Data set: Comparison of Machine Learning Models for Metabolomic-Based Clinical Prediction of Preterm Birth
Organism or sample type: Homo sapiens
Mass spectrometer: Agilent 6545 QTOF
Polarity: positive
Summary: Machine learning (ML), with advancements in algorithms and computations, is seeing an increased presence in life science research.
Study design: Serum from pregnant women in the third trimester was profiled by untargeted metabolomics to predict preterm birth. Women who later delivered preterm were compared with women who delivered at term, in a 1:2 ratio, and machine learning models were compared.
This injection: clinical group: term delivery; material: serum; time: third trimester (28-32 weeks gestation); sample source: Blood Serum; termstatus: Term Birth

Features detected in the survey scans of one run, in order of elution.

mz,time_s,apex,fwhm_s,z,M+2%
295.188,559,1.4e3,4,-,-
199.169,559,8.7e2,4,-,-
111.116,559,8.1e2,4,-,-
330.225,559,6.7e2,4,-,-
571.855,559,6.1e2,12,-,-
325.197,559,2.3e3,4,-,-
431.296,560,3.9e3,7,1,-
516.304,561,1.4e3,6,1,-
266.638,561,1.2e3,6,-,-
549.341,562,1.5e3,11,2,-
261.182,562,7.0e2,5,-,-
709.469,562,3.7e3,11,1,-
326.195,562,1.9e3,3,-,-
366.229,562,8.5e2,11,2,-
365.171,563,1.0e3,5,-,-
415.210,563,2.1e3,5,1,-
354.226,563,1.6e3,4,1,-
336.163,563,6.7e2,4,-,-
200.200,563,5.8e2,10,-,-
221.150,563,6.3e2,7,-,-
745.353,563,5.9e2,3,-,-
317.207,563,5.8e2,7,-,-
511.286,564,1.1e3,4,-,-
453.165,564,6.1e2,5,-,-
524.850,564,5.9e2,12,2,-
329.207,564,2.6e3,8,1,-
353.228,564,9.8e2,4,-,-
527.328,565,2.0e3,12,2,-
186.185,566,1.4e3,4,-,-
439.263,566,5.5e2,5,-,-
439.228,566,1.9e3,4,1,-
660.486,566,6.1e2,10,-,-
309.204,566,5.9e2,6,-,-
349.197,566,3.4e3,5,1,-
298.200,566,6.8e2,5,-,-
505.315,567,2.7e3,12,2,-
291.155,567,1.2e3,4,-,-
237.146,567,5.7e2,7,-,-
502.837,567,6.8e2,14,2,-
485.144,568,1.6e3,4,1,-
367.207,568,1.3e3,4,-,-
513.244,568,1.1e3,4,1,-
281.172,568,6.0e2,7,-,-
325.176,568,9.3e2,9,-,-
265.108,568,6.0e2,3,-,-
326.231,568,5.4e2,6,-,-
478.291,569,7.9e2,3,-,-
259.129,569,6.5e2,3,-,-
666.445,569,1.4e3,11,-,-
483.803,570,1.6e3,12,2,-
337.103,570,2.6e3,4,1,-
249.182,571,1.9e3,7,-,-
387.270,571,1.0e3,6,-,-
483.302,571,3.3e3,12,-,-
502.290,571,5.6e2,4,-,-
317.171,571,2.5e3,4,1,-
480.824,571,9.8e2,11,-,-
239.127,571,7.0e2,4,-,-
346.132,572,1.0e3,4,-,-
359.218,572,9.8e2,14,1,-
370.111,572,6.3e2,4,-,-
368.114,572,1.2e3,3,-,-
348.129,572,7.0e2,4,-,-
616.460,572,5.3e2,12,-,-
233.150,572,9.1e2,4,-,-
311.197,572,7.7e2,4,-,-
283.187,573,1.1e3,11,-,-
305.170,573,6.0e2,7,-,-
288.632,573,6.7e2,5,2,-
482.322,574,1.4e3,5,-,-
458.811,574,1.1e3,12,-,-
209.153,574,6.9e2,4,-,-
504.304,574,5.5e2,5,-,-
357.277,574,8.0e2,4,-,-
200.200,575,8.8e2,5,-,-
568.337,575,5.4e2,3,-,-
461.289,575,4.0e3,11,2,-
566.319,575,1.9e3,5,1,-
291.646,575,1.3e3,5,2,-
622.388,575,7.6e2,12,2,-
459.312,576,5.7e2,12,-,-
600.876,577,8.4e2,10,-,-
347.160,577,1.1e3,3,-,-
168.578,577,7.8e2,4,-,-
347.181,578,1.2e3,5,-,-
481.275,578,1.7e3,3,1,-
245.152,578,5.8e2,4,-,-
500.273,579,1.8e3,3,1,-
311.125,579,1.1e3,4,-,-
547.283,579,1.0e3,3,-,-
285.101,579,7.7e2,3,-,-
513.243,579,7.6e2,3,-,-
252.126,579,7.2e2,3,-,-
211.100,579,6.6e2,4,-,-
317.208,579,5.9e2,8,-,-
439.777,579,1.7e3,10,-,-
313.096,579,1.2e3,5,-,-
600.375,579,1.1e3,10,1,-
335.217,579,1.1e3,4,-,-
367.207,579,9.3e2,3,-,-
439.235,579,8.7e2,3,-,-
271.137,579,7.2e2,6,-,-
548.277,579,6.3e2,3,-,-
485.309,579,5.9e2,6,-,-
325.197,579,5.3e2,6,-,-
317.171,579,1.6e3,3,1,-
258.623,579,1.3e3,4,-,-
339.249,579,1.1e3,3,-,-
333.166,579,7.6e2,5,-,-
448.288,579,5.3e2,3,-,-
436.798,580,9.8e2,13,2,-
259.128,580,6.6e2,3,-,-
524.273,580,1.0e3,4,-,-
270.623,580,8.6e2,3,-,-
572.434,580,6.4e2,10,-,-
575.884,580,5.6e2,15,-,-
439.276,581,3.7e3,13,-,-
578.362,581,1.4e3,15,2,-
271.168,581,6.9e2,3,-,-
140.068,582,2.1e3,8,-,-
411.197,582,6.1e2,3,-,-
294.205,582,2.1e3,3,-,-
303.646,582,7.1e2,4,-,-
621.280,582,9.0e2,7,-,-
651.426,582,6.8e2,4,-,-
610.307,583,4.0e3,4,1,-
627.297,583,3.1e3,5,1,-
853.529,583,9.7e2,3,1,-
855.562,583,8.7e2,11,1,-
619.255,583,6.6e2,6,-,-
288.632,583,2.8e3,6,2,-
801.986,583,2.4e3,3,2,-
287.129,583,1.3e3,6,1,-
558.292,583,1.0e3,4,-,-
271.657,583,8.0e2,5,-,-
546.794,583,6.5e2,4,2,-
604.290,583,1.4e3,6,1,-
289.631,583,1.3e3,5,2,-
607.400,583,1.1e3,4,1,-
548.297,583,9.4e2,4,2,-
550.302,583,7.3e2,4,2,-
287.632,584,1.4e3,6,-,-
798.977,584,7.9e2,3,2,-
811.536,584,1.8e3,9,-,-
813.986,584,1.0e3,3,2,-
563.375,584,1.9e3,4,1,-
559.294,584,5.9e2,4,-,-
634.307,584,5.6e2,4,-,-
551.311,585,2.0e3,4,2,-
651.297,585,5.4e2,4,-,-
300.632,585,7.1e2,6,-,-
972.574,585,6.8e2,3,1,-
514.393,585,6.9e2,3,-,-
519.348,586,3.1e3,4,-,-
470.367,586,8.0e2,4,-,-
341.207,586,1.1e3,5,-,-
417.262,586,3.7e3,13,2,-
812.540,586,7.4e2,10,-,-
556.349,587,1.9e3,14,2,-
553.871,587,6.8e2,10,2,-
426.341,587,6.7e2,4,-,-
219.195,587,2.5e3,4,1,-
379.171,587,6.5e2,4,-,-
236.221,587,1.3e3,4,-,-
414.785,587,8.1e2,12,2,-
264.253,587,5.4e2,5,-,-
327.212,588,6.0e2,4,-,-
557.352,588,5.3e2,12,-,-
314.340,588,6.3e2,8,-,-
325.176,588,5.4e2,4,-,-
411.270,589,1.6e3,4,1,-
363.176,589,1.3e3,4,-,-
149.023,589,8.8e2,4,-,-
454.291,589,8.0e2,4,-,-
767.511,590,2.7e3,11,-,-
347.160,590,1.1e3,5,-,-
534.336,590,3.1e3,12,-,-
347.181,590,2.3e3,5,1,-
437.192,590,2.1e3,5,1,-
307.187,590,9.7e2,3,-,-
531.858,590,8.8e2,12,2,-
107.966,590,6.5e2,19,-,-
415.169,590,6.3e2,3,-,-
395.249,591,3.3e3,11,2,-
202.590,591,1.7e3,4,2,-
391.163,591,1.5e3,3,-,-
179.588,591,7.5e2,4,-,-
223.103,591,6.5e2,4,-,-
411.198,591,5.4e2,3,-,-
535.339,591,6.5e2,10,-,-
311.197,592,1.6e3,4,-,-
295.165,592,5.5e2,5,-,-
379.207,592,1.7e3,4,1,-
768.513,592,9.5e2,10,-,-
372.345,592,9.6e2,5,-,-
534.838,593,1.6e3,12,-,-
304.190,593,5.5e2,3,-,-
267.646,594,3.8e3,4,2,-
271.187,594,3.1e3,3,1,-
297.145,594,5.8e2,5,-,-
501.332,594,5.7e2,14,2,-
339.213,595,1.5e3,3,-,-
381.223,595,8.0e2,7,-,-
251.125,595,5.6e2,5,-,-
512.323,595,3.6e3,12,2,-
434.224,595,6.6e2,4,-,-
373.236,596,9.8e2,13,-,-
651.408,596,7.9e2,12,2,-
365.192,596,5.5e2,4,-,-
509.845,596,1.1e3,13,-,-
489.338,597,3.1e3,8,1,-
317.207,597,8.6e2,9,-,-
218.102,597,5.4e2,4,-,-
315.194,598,1.6e3,4,-,-
724.487,598,1.4e3,10,-,-
310.155,598,1.8e3,4,1,34
185.588,598,1.7e3,4,2,-
393.157,598,1.1e3,4,-,-
194.593,598,1.1e3,4,-,-
546.353,598,9.9e2,4,1,-
332.221,598,8.4e2,4,-,-
449.148,598,5.7e2,4,-,-
299.161,599,2.3e3,4,1,-
215.106,599,1.3e3,3,-,-
294.206,599,6.8e2,4,-,-
269.137,599,5.5e2,4,-,-
249.182,599,1.4e3,17,-,-
161.096,599,1.2e3,4,-,-
510.347,599,6.0e2,14,-,-
332.190,599,5.4e2,7,-,-
370.257,599,3.0e3,4,1,-
206.101,599,1.1e3,4,-,-
209.117,599,6.4e2,3,-,-
570.353,599,6.4e2,6,-,-
487.832,600,1.2e3,11,2,-
629.396,600,1.1e3,11,2,-
479.318,601,6.3e2,8,-,-
490.811,602,2.5e3,10,2,-
269.208,602,1.6e3,12,-,-
331.187,602,2.9e3,8,-,-
476.273,602,1.7e3,4,-,-
246.623,602,9.8e2,5,2,-
539.317,603,2.2e3,8,-,-
607.382,603,1.6e3,14,-,-
495.291,603,8.6e2,3,-,-
277.215,603,6.3e2,3,-,-
465.819,603,1.2e3,13,-,-
257.151,603,9.9e2,4,-,-
680.461,603,1.4e3,10,1,-
674.502,603,5.6e2,10,-,-
235.166,604,7.5e2,4,-,-
327.192,604,1.3e3,6,1,-
305.207,604,6.5e2,12,-,-
607.884,604,1.0e3,12,2,-
349.161,604,6.4e2,4,-,-
202.590,605,6.8e2,2,-,-
429.141,605,6.4e2,4,-,-
604.905,605,5.5e2,10,-,-
329.207,605,2.8e3,5,1,-
468.798,605,2.3e3,11,2,-
279.194,605,1.4e3,3,-,-
457.305,605,7.1e2,11,2,-
466.320,606,6.5e2,12,-,-
140.068,606,2.1e3,7,-,-
603.297,607,2.2e3,4,-,-
296.145,607,7.2e2,6,-,-
586.307,607,2.4e3,4,1,-
297.145,607,2.1e3,6,2,-
580.290,607,1.2e3,6,1,-
765.985,607,1.0e3,3,2,-
524.298,607,8.1e2,5,2,-
962.591,607,5.5e2,3,-,-
534.292,607,5.5e2,3,-,-
515.312,607,3.8e3,4,2,-
104.106,607,3.5e3,5,-,-
991.670,607,1.3e3,3,1,-
597.280,607,8.9e2,7,-,-
540.318,607,8.1e2,5,-,-
276.633,607,6.2e2,6,-,-
525.297,607,6.0e2,4,-,-
214.216,608,7.1e2,4,-,-
295.642,608,6.8e2,7,-,-
913.604,608,5.5e2,13,-,-
526.301,608,5.5e2,5,2,-
604.299,608,5.3e2,5,-,-
298.144,608,9.3e2,5,-,-
349.058,608,5.8e2,5,-,-
313.670,608,5.6e2,7,-,-
445.312,609,9.7e2,7,-,-
307.166,609,8.4e2,4,-,-
585.370,609,1.7e3,14,-,-
292.654,609,1.4e3,5,2,-
98.984,610,2.8e3,7,-,-
313.233,610,8.0e2,13,-,-
555.316,610,7.4e2,3,-,-
312.228,610,2.2e3,4,-,-
585.871,610,1.0e3,13,-,-
582.892,610,7.1e2,13,2,-
435.293,610,5.9e2,13,-,-
869.578,611,8.7e2,12,1,-
605.327,611,8.4e2,3,-,-
443.806,612,1.1e3,12,2,-
341.207,613,5.8e2,19,-,-
447.286,613,7.6e2,10,-,-
636.435,614,1.3e3,10,-,-
560.879,614,9.9e2,13,2,-
349.161,614,8.3e2,4,-,-
321.239,614,5.9e2,9,-,-
563.357,614,2.5e3,12,-,-
319.223,615,1.5e3,7,1,-
544.335,615,1.2e3,6,1,-
280.654,615,1.2e3,5,2,-
366.299,615,8.1e2,5,-,-
563.858,616,1.3e3,14,2,-
421.793,617,8.2e2,12,2,-
826.555,617,5.8e2,11,-,-
424.271,618,3.9e3,12,2,-
157.083,618,8.1e2,16,-,-
243.135,618,7.8e2,5,-,-
61.007,618,5.3e2,45,-,-
204.138,619,1.4e3,4,-,-
372.273,619,3.3e3,3,1,-
825.552,619,1.4e3,12,-,-
371.179,619,8.1e2,4,-,-
293.207,619,1.3e3,8,-,-
281.210,619,8.6e2,4,-,-
203.599,620,1.4e3,3,-,-
665.442,620,9.0e2,3,-,-
658.417,620,7.9e2,13,-,-
345.166,620,7.7e2,4,-,-
541.343,620,3.1e3,13,2,-
271.165,620,5.3e2,5,-,-
591.406,620,3.2e3,9,-,-
502.289,621,6.9e2,4,-,-
480.307,621,2.8e3,4,1,-
538.866,621,1.1e3,12,-,-
621.416,621,1.6e3,4,1,-
259.631,621,5.4e2,4,-,-
438.296,622,1.3e3,4,1,-
178.088,622,9.6e2,4,-,-
592.409,622,9.1e2,9,-,-
539.367,622,6.9e2,12,-,-
577.391,623,2.0e3,4,-,-
194.593,623,3.3e3,4,2,-
399.174,623,1.2e3,3,-,-
333.166,623,7.7e2,5,-,-
335.181,623,6.4e2,4,-,-
572.434,623,5.5e2,4,-,-
402.759,623,1.0e3,12,-,-
416.164,623,8.3e2,3,-,-
354.262,623,8.0e2,5,-,-
224.093,623,5.3e2,4,-,-
249.184,624,1.3e3,4,-,-
508.338,624,6.3e2,10,2,-
578.393,624,6.0e2,4,-,-
781.526,624,2.2e3,11,-,-
519.832,624,2.0e3,14,-,-
528.408,624,7.5e2,4,-,-
533.364,624,3.8e3,4,1,-
402.257,624,2.5e3,12,1,-
285.152,625,2.4e3,4,2,-
365.134,625,8.6e2,4,-,-
569.298,625,8.3e2,4,-,-
636.905,625,7.5e2,13,-,-
575.314,625,6.2e2,4,-,-
531.351,625,3.7e3,3,1,-
519.330,625,3.5e3,14,-,-
548.378,625,2.1e3,3,1,-
576.408,625,1.2e3,4,-,-
513.340,625,1.1e3,4,1,-
516.853,625,1.1e3,13,-,-
484.382,625,9.9e2,4,-,-
285.203,626,1.4e3,5,-,-
263.197,626,1.2e3,14,-,-
782.529,626,8.2e2,11,-,-
247.226,626,7.7e2,4,-,-
636.404,626,1.0e3,13,-,-
517.354,626,7.6e2,11,-,-
292.284,626,5.3e2,4,-,-
104.106,627,1.0e3,5,-,-
289.640,627,1.2e3,6,-,-
440.357,627,8.5e2,4,-,-
520.333,627,7.2e2,13,-,-
308.278,627,6.8e2,4,-,-
291.252,627,5.3e2,4,-,-
336.310,627,8.5e2,4,-,-
396.330,627,6.0e2,4,-,-
533.148,628,6.5e2,4,-,-
317.208,628,9.4e2,4,-,-
352.304,628,5.6e2,4,-,-
331.223,628,1.9e3,7,-,-
482.358,629,1.0e3,6,1,-
480.343,629,9.1e2,6,-,-
327.249,629,1.5e3,5,-,-
545.379,629,1.4e3,3,1,-
327.191,630,5.7e2,5,-,-
459.294,630,3.3e3,3,1,-
504.350,630,2.1e3,4,1,-
503.257,630,8.3e2,4,-,-
614.892,630,8.1e2,14,-,-
